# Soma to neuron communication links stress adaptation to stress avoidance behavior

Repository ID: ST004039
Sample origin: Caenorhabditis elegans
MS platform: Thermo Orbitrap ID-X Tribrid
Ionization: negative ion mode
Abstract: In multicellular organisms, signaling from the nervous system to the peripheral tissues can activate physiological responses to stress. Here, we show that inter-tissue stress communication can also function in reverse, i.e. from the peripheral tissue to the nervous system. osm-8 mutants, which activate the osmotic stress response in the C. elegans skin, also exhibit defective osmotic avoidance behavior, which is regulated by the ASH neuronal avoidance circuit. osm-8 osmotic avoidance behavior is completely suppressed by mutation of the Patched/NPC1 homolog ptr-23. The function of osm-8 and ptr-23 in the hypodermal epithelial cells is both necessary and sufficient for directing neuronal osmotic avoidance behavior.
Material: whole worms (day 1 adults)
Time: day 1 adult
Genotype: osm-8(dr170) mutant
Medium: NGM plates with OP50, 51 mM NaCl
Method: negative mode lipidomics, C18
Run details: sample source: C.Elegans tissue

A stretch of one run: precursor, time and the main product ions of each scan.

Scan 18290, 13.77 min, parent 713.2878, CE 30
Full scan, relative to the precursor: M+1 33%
++++ (over 50%): m/z 277.2160 362.1487 674.8992 100.9336

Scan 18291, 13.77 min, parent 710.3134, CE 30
++++ (over 50%): m/z 561.1827 558.8636 140.9724 79.1026 93.1122 123.9774 207.9362 112.0113 106.9680 432.7084 305.8408 326.8614 490.8485 694.1170 457.8464 185.8280 469.7567 123.9889 529.0074 174.8950 85.0019 321.7778 677.1320 392.8893 155.9488 199.1420 254.0314 91.0032 325.3970 400.1024 109.9364 520.7318 139.8870 392.1510 300.8696 205.9580

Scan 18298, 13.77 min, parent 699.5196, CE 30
++++ (over 50%): m/z 279.2328
++ (5 to 20%): m/z 265.2160 438.3005 387.9615 276.0522 251.8298 91.9554

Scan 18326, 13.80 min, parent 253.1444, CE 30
++++ (over 50%): m/z 209.1545
+++ (20 to 50%): m/z 253.1451

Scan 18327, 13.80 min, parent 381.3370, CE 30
++++ (over 50%): m/z 381.3360
++ (5 to 20%): m/z 93.8985

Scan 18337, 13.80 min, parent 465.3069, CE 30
++++ (over 50%): m/z 59.0139
+++ (20 to 50%): m/z 61.9883 121.0296 140.8893

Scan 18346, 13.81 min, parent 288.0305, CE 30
++++ (over 50%): m/z 59.0138
++ (5 to 20%): m/z 227.9729 203.9730 228.9816
+ (up to 5%): m/z 185.9628

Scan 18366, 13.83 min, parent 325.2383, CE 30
++++ (over 50%): m/z 325.2382
+++ (20 to 50%): m/z 59.0136 124.0503 122.8732

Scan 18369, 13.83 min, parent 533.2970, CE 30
++++ (over 50%): m/z 59.0139 99.0450 61.9882 97.0659 75.9214
+++ (20 to 50%): m/z 57.0342 380.0249 111.9686 377.4130 86.8649

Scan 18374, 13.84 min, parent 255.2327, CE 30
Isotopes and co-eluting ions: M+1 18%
++++ (over 50%): m/z 255.2325
+ (up to 5%): m/z 87.0088

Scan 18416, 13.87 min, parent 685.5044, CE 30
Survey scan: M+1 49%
++++ (over 50%): m/z 150.9904 309.7978 109.8821 100.1322

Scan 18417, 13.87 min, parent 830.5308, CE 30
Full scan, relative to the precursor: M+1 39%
++++ (over 50%): m/z 301.2169
+++ (20 to 50%): m/z 748.5288 257.2283
++ (5 to 20%): m/z 464.3103 281.2488 652.1259

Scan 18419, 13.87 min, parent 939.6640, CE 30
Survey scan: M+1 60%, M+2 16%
++++ (over 50%): m/z 939.6648
+ (up to 5%): m/z 654.3971 787.9507 897.9974 636.1520 119.9659

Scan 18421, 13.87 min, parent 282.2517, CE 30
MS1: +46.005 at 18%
++++ (over 50%): m/z 282.2517
++ (5 to 20%): m/z 62.1433 159.6413 175.9522

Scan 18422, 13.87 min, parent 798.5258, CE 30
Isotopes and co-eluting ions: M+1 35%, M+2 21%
++++ (over 50%): m/z 281.2485
+++ (20 to 50%): m/z 267.2326 716.5240 255.2324 269.2484
++ (5 to 20%): m/z 295.2640 279.2341 281.2856 717.5298
+ (up to 5%): m/z 241.2192 282.2492 100.9334 568.0056

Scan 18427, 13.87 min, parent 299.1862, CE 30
++++ (over 50%): m/z 299.1900 87.0088 59.0139
+++ (20 to 50%): m/z 113.0606 191.2016

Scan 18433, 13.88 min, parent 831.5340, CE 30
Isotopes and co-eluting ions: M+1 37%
++++ (over 50%): m/z 281.2487 269.2488
+++ (20 to 50%): m/z 758.5687 301.2169
++ (5 to 20%): m/z 302.2212 749.5420

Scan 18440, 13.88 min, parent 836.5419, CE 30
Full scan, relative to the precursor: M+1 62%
++++ (over 50%): m/z 279.2313
+++ (20 to 50%): m/z 295.2650 754.5375
++ (5 to 20%): m/z 300.0525 582.0250 737.0383 316.8377 345.3625 540.8549 183.1483

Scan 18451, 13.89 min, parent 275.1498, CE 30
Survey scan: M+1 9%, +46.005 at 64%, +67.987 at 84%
++++ (over 50%): m/z 275.1523 59.0137
+++ (20 to 50%): m/z 143.0699 68.0676

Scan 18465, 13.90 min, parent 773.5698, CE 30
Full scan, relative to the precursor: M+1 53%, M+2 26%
++++ (over 50%): m/z 281.2487
+++ (20 to 50%): m/z 773.5690
++ (5 to 20%): m/z 267.2327 268.2357 282.2527
+ (up to 5%): m/z 417.2778 509.3266 281.2088 152.9958 491.3119

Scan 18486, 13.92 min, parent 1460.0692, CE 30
++++ (over 50%): m/z 281.2487
+++ (20 to 50%): m/z 267.2329 282.2515
++ (5 to 20%): m/z 742.5450 269.2501 716.5259 743.5453 717.5332 268.2371 255.2319
+ (up to 5%): m/z 165.9079 1192.4529 835.2358 267.2605 771.8320 180.8957 319.8398

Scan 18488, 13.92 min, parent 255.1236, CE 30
++++ (over 50%): m/z 255.1238 188.1391

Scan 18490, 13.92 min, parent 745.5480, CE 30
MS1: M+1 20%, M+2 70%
++++ (over 50%): m/z 282.2522 283.2546 281.2485 267.2331
+++ (20 to 50%): m/z 745.5543 284.2584 268.2369
++ (5 to 20%): m/z 78.9594 495.3341
+ (up to 5%): m/z 277.2543 491.5377 132.9425 334.3156

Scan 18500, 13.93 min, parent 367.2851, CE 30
++++ (over 50%): m/z 367.2874
+++ (20 to 50%): m/z 69.0863 305.2130

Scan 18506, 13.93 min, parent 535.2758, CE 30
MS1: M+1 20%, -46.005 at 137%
++++ (over 50%): m/z 59.0139
+++ (20 to 50%): m/z 97.0656 228.8239 143.8518

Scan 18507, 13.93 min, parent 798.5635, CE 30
++++ (over 50%): m/z 281.2485 267.2328
+++ (20 to 50%): m/z 716.5230 269.2490 295.2635 798.5696
++ (5 to 20%): m/z 255.2338 282.2531 281.2854
+ (up to 5%): m/z 307.2649 140.0120 268.2395 717.5182 422.9970 360.3838 113.9275 131.8726

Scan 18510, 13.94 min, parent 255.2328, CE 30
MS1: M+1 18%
++++ (over 50%): m/z 255.2325
+ (up to 5%): m/z 87.0087

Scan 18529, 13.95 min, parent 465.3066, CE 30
++++ (over 50%): m/z 59.0138
+++ (20 to 50%): m/z 405.2849 89.2568 162.6667 77.9020 132.7261

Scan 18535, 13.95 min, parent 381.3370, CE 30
++++ (over 50%): m/z 381.3362
++ (5 to 20%): m/z 250.2753 80.7425 108.2798 95.0624

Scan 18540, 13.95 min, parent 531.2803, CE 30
++++ (over 50%): m/z 59.0139
+++ (20 to 50%): m/z 98.0417 70.0973

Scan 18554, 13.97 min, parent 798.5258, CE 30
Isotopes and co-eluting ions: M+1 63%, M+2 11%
++++ (over 50%): m/z 281.2482 267.2327
+++ (20 to 50%): m/z 295.2637 269.2485 716.5233
++ (5 to 20%): m/z 255.2343 281.2851 282.2539
+ (up to 5%): m/z 293.2470 268.2368 466.2933 140.0123 451.6524

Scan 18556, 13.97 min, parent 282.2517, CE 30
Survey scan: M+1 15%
++++ (over 50%): m/z 282.2523
++ (5 to 20%): m/z 195.8875 103.4918 167.9787 69.4335 58.1262 55.3640 120.8144

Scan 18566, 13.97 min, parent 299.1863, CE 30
++++ (over 50%): m/z 299.1890 59.0138 87.0090
+++ (20 to 50%): m/z 217.0031 71.9385 79.0370 106.0988 109.0754

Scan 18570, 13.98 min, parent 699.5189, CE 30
++++ (over 50%): m/z 251.2015
++ (5 to 20%): m/z 466.3296
+ (up to 5%): m/z 252.2065 354.0047 239.0173 499.1859 642.6108 102.0332 479.6946

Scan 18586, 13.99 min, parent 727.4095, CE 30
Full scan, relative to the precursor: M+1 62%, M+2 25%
++++ (over 50%): m/z 301.1662
++ (5 to 20%): m/z 302.1664 279.2332
+ (up to 5%): m/z 451.2006 499.7062 495.0222 126.8988

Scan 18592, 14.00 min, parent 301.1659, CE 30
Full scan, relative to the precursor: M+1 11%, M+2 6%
++++ (over 50%): m/z 218.0737 59.0138 286.1378
+++ (20 to 50%): m/z 301.1669 217.0714 209.1752 263.8604

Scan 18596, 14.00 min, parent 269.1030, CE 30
++++ (over 50%): m/z 56.7995

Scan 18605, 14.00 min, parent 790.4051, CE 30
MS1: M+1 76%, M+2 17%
++++ (over 50%): m/z 506.4110 610.5281 235.1968 497.4635

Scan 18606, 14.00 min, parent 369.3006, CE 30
++++ (over 50%): m/z 369.3047
+++ (20 to 50%): m/z 59.0140 62.9549 302.2485 347.2744 164.8153 97.0312 96.9094

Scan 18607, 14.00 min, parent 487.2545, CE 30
++++ (over 50%): m/z 59.0138
+++ (20 to 50%): m/z 240.7711 172.9219 172.1561 72.9974 120.0957
